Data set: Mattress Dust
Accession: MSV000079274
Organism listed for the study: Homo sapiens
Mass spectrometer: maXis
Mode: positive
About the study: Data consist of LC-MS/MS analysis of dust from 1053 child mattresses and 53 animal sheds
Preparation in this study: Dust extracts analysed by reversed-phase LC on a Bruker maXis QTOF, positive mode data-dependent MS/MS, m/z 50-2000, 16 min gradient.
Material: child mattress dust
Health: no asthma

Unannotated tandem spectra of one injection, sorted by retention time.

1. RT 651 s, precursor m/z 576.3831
133.0843	46
144.0755	44
166.0901	22
177.1108	26
188.1033	15
333.1862	15
377.2109	22
421.2392	19
543.3760	11
569.3109	34
576.3825	999

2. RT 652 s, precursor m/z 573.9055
117.0915	223
133.0853	565
144.0759	999
166.0891	591
177.1118	976
188.1016	162
210.1129	159
221.1354	234
265.1648	151
333.1867	361
377.2132	425
421.2345	270
422.2390	142
427.3002	191
499.3551	222
513.3773	163
525.2791	165
569.3074	422
572.4037	180

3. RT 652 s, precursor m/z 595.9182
133.0854	999
144.0770	547
166.0898	667
177.1115	888

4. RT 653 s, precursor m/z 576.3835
133.0846	63
144.0768	43
166.0887	27
177.1100	42
188.1029	17
210.1193	11
333.1862	13
421.2384	14
569.3090	24
570.3317	14
576.3829	999

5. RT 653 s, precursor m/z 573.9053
133.0852	972
134.0887	211
144.0761	727
166.0869	474
177.1108	999
188.1001	656
221.1381	386
331.1737	241
333.1897	425
377.2131	361
421.2442	207
525.2889	205
569.3143	506
571.4200	332

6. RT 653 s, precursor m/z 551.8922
122.0616	225
133.0855	708
134.0867	227
144.0765	776
166.0898	999
177.1111	889
178.1145	235
221.1379	233
265.1664	267
333.1909	269
375.1955	291
377.2122	373
421.2385	337
485.3421	257
525.2821	386

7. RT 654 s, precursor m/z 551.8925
133.0851	999
144.0746	770
166.0897	284
177.1118	873
188.1004	260
210.1156	146
221.1405	230
331.1661	138
333.1887	248
377.2148	376
419.2216	147
421.2398	169
422.2444	138
435.2143	122
513.3753	126
525.2875	345
526.2916	118

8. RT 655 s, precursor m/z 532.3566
115.9636	20
117.9584	14
133.0857	38
144.0766	41
166.0892	42
177.1121	48
188.1021	23
377.2124	30
395.2188	33
407.1696	15
481.2594	29
482.2558	15
525.2885	49
532.3569	999

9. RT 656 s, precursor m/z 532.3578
115.9634	11
133.0848	42
144.0783	48
166.0878	14
177.1120	30
188.1040	10
197.9171	12
289.1610	9
331.1703	13
333.1902	15
375.1967	12
377.2138	28
378.2215	10
407.1673	9
421.2392	12
481.2584	12
525.2874	23
526.2877	9
532.3576	999

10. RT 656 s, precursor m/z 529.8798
115.9636	400
133.0855	735
134.0918	235
144.0770	683
166.0890	999
177.1116	972
188.1024	329
221.1379	473
237.1162	256
289.1619	283
333.1902	398
375.2022	415
377.2159	701
378.2150	230
419.2260	264
421.2374	482
463.2556	239
465.2703	274
499.3632	258
507.2791	371
525.2900	614
527.3873	329

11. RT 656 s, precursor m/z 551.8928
133.0859	909
166.0875	999
177.1110	942
377.2089	645
525.2894	797

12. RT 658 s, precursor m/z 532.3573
115.9647	21
133.0852	54
144.0756	84
177.1113	57
223.1001	22
333.1895	39
375.1958	24
377.2082	26
395.2174	39
481.2675	23
525.2929	44
532.3576	999

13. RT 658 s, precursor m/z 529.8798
115.9618	445
133.0850	999
144.0748	337
166.0882	543
177.1121	993
213.9345	273
221.1397	316
377.2130	360
421.2383	277
481.2605	229
525.2878	622

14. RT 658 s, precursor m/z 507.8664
133.0860	999
144.0764	906
166.0916	374
177.1116	784
188.0990	213
221.1386	431
289.1639	228
333.1885	201
377.2160	249
421.2390	213
437.2329	292
471.3168	180
481.2587	481
485.3405	221

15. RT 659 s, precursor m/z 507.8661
133.0858	999
144.0762	564
166.0869	212
177.1119	891
188.1057	188
217.1115	190
221.1375	295
289.1610	237
333.1876	260
377.2134	377
419.2209	169
471.3171	163
481.2597	355

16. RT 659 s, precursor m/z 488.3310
133.0858	55
177.1101	72
377.2104	55
481.2643	49
482.2616	45
488.3316	999

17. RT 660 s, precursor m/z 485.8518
133.0861	999
144.0731	252
166.0898	245
177.1102	358
221.1373	215
375.1967	203
421.2321	279
429.2784	185
437.2355	225
481.2602	517

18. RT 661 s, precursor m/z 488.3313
133.0849	42
144.0755	36
166.0932	39
177.1109	65
287.1417	22
419.2262	26
437.2383	33
481.2606	46
482.2658	36
488.3319	999

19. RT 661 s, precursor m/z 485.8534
133.0846	653
144.0763	453
166.0869	451
177.1118	546
221.1370	273
333.1928	317
377.2116	375
481.2625	999
482.2716	327
483.3629	263

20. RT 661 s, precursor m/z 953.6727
133.0862	38
177.1103	33
950.7217	18
953.6726	999

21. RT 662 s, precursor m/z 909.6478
133.0859	14
909.6487	999

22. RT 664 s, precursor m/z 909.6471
133.0873	17
909.6475	999

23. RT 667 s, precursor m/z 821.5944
133.0860	8
821.5955	999

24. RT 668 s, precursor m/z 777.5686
133.0832	6
777.5698	999

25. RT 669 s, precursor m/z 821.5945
821.5949	999

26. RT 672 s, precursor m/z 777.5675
774.5406	47
777.5686	999

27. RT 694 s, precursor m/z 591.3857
471.3648	999
472.3685	193
473.3675	82
589.4319	50
591.3832	173

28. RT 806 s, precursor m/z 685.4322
685.4321	999

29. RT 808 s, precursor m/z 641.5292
283.2608	55
311.2905	70
638.6138	57
641.5309	999

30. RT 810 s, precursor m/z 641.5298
283.2593	42
312.2981	39
641.5298	999

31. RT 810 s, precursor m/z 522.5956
298.3404	47
522.5939	999

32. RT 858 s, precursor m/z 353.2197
124.0860	84
148.0864	618
189.1149	51
230.1400	999
231.1433	109
254.1398	59
